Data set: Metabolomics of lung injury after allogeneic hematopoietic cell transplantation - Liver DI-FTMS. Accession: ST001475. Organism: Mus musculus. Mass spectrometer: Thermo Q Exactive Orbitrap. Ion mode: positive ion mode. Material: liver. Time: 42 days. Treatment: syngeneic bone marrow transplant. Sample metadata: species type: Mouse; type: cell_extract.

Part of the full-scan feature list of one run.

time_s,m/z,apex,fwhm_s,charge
58,235.169,6.1e5,194,-
63,498.347,4.4e5,32,-
68,840.620,1.5e6,27,-
74,821.637,1.5e6,27,-
79,611.544,5.4e5,32,-
85,947.789,1.0e6,38,-
85,950.807,6.7e5,70,-
85,930.846,5.6e5,54,-
85,793.633,5.1e5,27,-
85,738.647,5.0e5,32,-
85,664.603,4.9e5,167,-
85,762.601,4.6e5,38,-
90,905.594,4.2e5,48,-
95,203.086,4.8e5,118,-
95,530.403,4.7e5,32,-
101,890.844,3.9e6,118,-
101,662.572,5.7e5,32,-
106,799.644,1.5e6,81,-
106,821.637,1.4e6,59,-
106,879.741,1.2e6,59,-
106,947.788,1.1e6,43,-
106,173.449,8.1e5,38,-
106,931.842,6.6e5,54,-
106,906.760,5.8e5,48,-
111,848.770,4.2e6,91,-
111,819.631,1.8e6,75,-
111,915.855,1.4e6,86,-
111,776.638,9.5e5,54,-
111,815.699,7.3e5,38,-
111,950.802,7.3e5,247,-
111,847.644,6.5e5,296,-
111,931.839,5.4e5,70,-
117,870.376,5.8e5,70,-
122,840.621,1.6e6,54,-
128,915.854,1.4e6,151,-
128,792.551,9.0e5,167,-
133,897.871,9.6e5,43,-
133,815.700,8.6e5,108,-
133,934.421,7.2e5,124,-
133,809.569,5.0e5,54,-
144,611.544,5.0e5,54,-
149,849.773,2.8e6,43,-
149,820.634,1.6e6,97,-
149,880.744,9.1e5,156,-
149,899.878,7.5e5,118,-
149,898.798,6.4e5,409,1
149,888.406,5.6e5,32,-
149,681.484,5.1e5,86,-
149,932.791,5.0e5,140,-
149,432.238,5.0e5,113,-
149,774.556,5.0e5,97,-
154,769.557,2.0e6,27,-
154,773.589,4.6e5,54,-
165,840.620,1.4e6,32,1
165,929.832,7.8e5,118,-
187,882.820,6.9e6,65,-
187,848.770,4.2e6,97,-
187,890.845,3.9e6,124,-
187,799.644,1.3e6,22,-
187,862.817,1.2e6,151,-
187,897.871,1.1e6,113,1
187,638.572,5.5e5,140,-
187,885.761,4.9e5,43,-
192,877.796,1.5e7,113,-
192,769.557,2.0e6,75,-
192,819.631,1.8e6,65,-
192,820.634,1.7e6,97,1
192,927.819,1.2e6,70,-
192,947.789,1.1e6,140,-
192,879.741,1.0e6,43,-
192,790.538,1.0e6,306,-
192,950.817,4.9e5,38,-
197,906.759,5.3e5,43,-
203,840.621,1.6e6,48,-
203,636.249,6.3e5,86,-
203,907.775,4.9e5,75,-
214,799.644,1.5e6,65,-
214,879.740,9.8e5,27,1
214,901.817,5.7e5,118,-
214,613.551,5.2e5,59,-
219,903.815,7.7e6,194,-
219,822.641,1.7e6,43,-
219,946.786,1.3e6,151,-
219,922.884,6.0e5,86,-
224,818.636,5.6e5,108,-
230,821.636,1.4e6,32,-
230,793.633,6.3e5,156,-
235,882.814,7.4e6,134,-
235,865.836,5.5e5,167,-
240,880.743,9.1e5,54,-
240,815.698,7.8e5,43,-
246,783.573,1.8e7,70,-
246,884.828,6.5e6,54,-
246,849.773,3.1e6,156,-
246,840.620,1.6e6,32,1
246,927.813,1.2e6,167,-
246,770.560,1.0e6,38,-
246,776.639,9.6e5,129,-
246,854.568,5.8e5,151,-
246,738.647,4.7e5,38,-
251,877.796,1.6e7,86,1
251,890.845,3.7e6,113,-
251,819.631,1.7e6,43,-
251,800.648,1.5e6,113,-
251,778.646,5.6e5,75,-
251,497.343,5.3e5,188,-
251,930.775,5.1e5,113,-
251,950.816,4.8e5,27,-
267,799.644,1.4e6,59,-
267,879.741,1.1e6,97,-
267,870.376,5.1e5,54,-
273,819.630,1.6e6,22,-
273,776.638,7.5e5,70,-
278,840.620,1.3e6,27,-
278,950.805,8.5e5,462,-
278,899.878,8.0e5,124,-
278,742.538,6.6e5,145,-
278,983.875,5.9e5,38,-
278,818.591,5.3e5,38,-
278,931.779,5.3e5,43,-
278,663.454,4.9e5,22,-
278,611.544,4.8e5,38,-
283,931.839,6.7e5,156,-
283,934.421,5.9e5,59,-
289,890.843,3.7e6,124,-
289,792.553,1.0e6,59,-
289,173.449,8.0e5,167,-
289,888.406,5.8e5,102,-
289,743.533,5.5e5,129,-
289,636.249,5.3e5,43,-
294,819.630,1.6e6,22,-
294,880.742,8.7e5,70,-
294,674.654,4.8e5,91,-
300,783.573,1.8e7,70,-
300,897.871,1.2e6,75,-
300,907.778,5.4e5,81,-
300,371.101,5.3e5,65,-
305,877.797,1.5e7,48,-
305,927.820,1.3e6,59,-
305,932.791,5.7e5,177,-
310,947.789,1.1e6,59,-
316,781.557,1.3e6,129,-
316,885.761,5.4e5,118,-
326,822.641,1.7e6,27,-
332,821.637,1.5e6,32,-
332,879.741,1.1e6,48,1
332,897.871,1.1e6,54,-
332,792.552,8.7e5,48,-
332,907.350,5.8e5,65,-
332,906.760,5.6e5,75,-
332,804.661,5.4e5,59,-
337,840.621,1.7e6,65,-
337,927.820,1.3e6,65,-
337,782.560,9.4e5,86,-
337,822.754,7.2e5,382,-
337,499.350,5.7e5,75,-
337,663.454,5.7e5,27,-
337,785.569,5.2e5,59,-
337,738.647,4.9e5,102,-
343,877.797,1.6e7,65,-
343,878.799,1.4e7,102,-
343,780.554,2.2e6,172,-
343,819.631,1.8e6,54,-
343,820.634,1.6e6,81,-
343,797.638,1.6e6,145,-
343,799.644,1.5e6,59,-
343,947.788,1.2e6,43,-
343,776.639,8.7e5,75,-
343,931.844,8.1e5,161,1
343,599.390,6.7e5,247,-
343,848.648,6.3e5,118,1
343,676.681,4.7e5,38,-
348,783.573,1.8e7,38,-
348,769.557,2.2e6,145,-
348,613.551,5.3e5,113,-
353,888.406,6.3e5,59,-
353,793.633,5.5e5,97,-
353,371.101,5.0e5,43,-
359,822.641,1.7e6,43,-
359,841.624,1.2e6,102,-
359,792.553,1.0e6,43,-
359,898.873,8.4e5,27,1
359,889.804,5.9e5,102,-
359,854.568,5.8e5,59,-
359,664.603,5.7e5,151,-
364,903.813,7.6e6,188,-
364,848.770,4.6e6,97,-
364,890.848,4.2e6,75,-
364,946.786,1.5e6,48,-
364,897.872,1.1e6,38,1
364,870.376,6.1e5,91,-
364,930.775,4.7e5,27,-
370,820.634,1.7e6,38,-
370,880.744,8.1e5,32,-
370,901.817,6.2e5,145,-
370,790.559,5.9e5,118,-
370,681.484,5.1e5,194,-
375,922.884,5.3e5,108,-
375,886.371,4.7e5,27,-
380,947.789,1.1e6,32,-
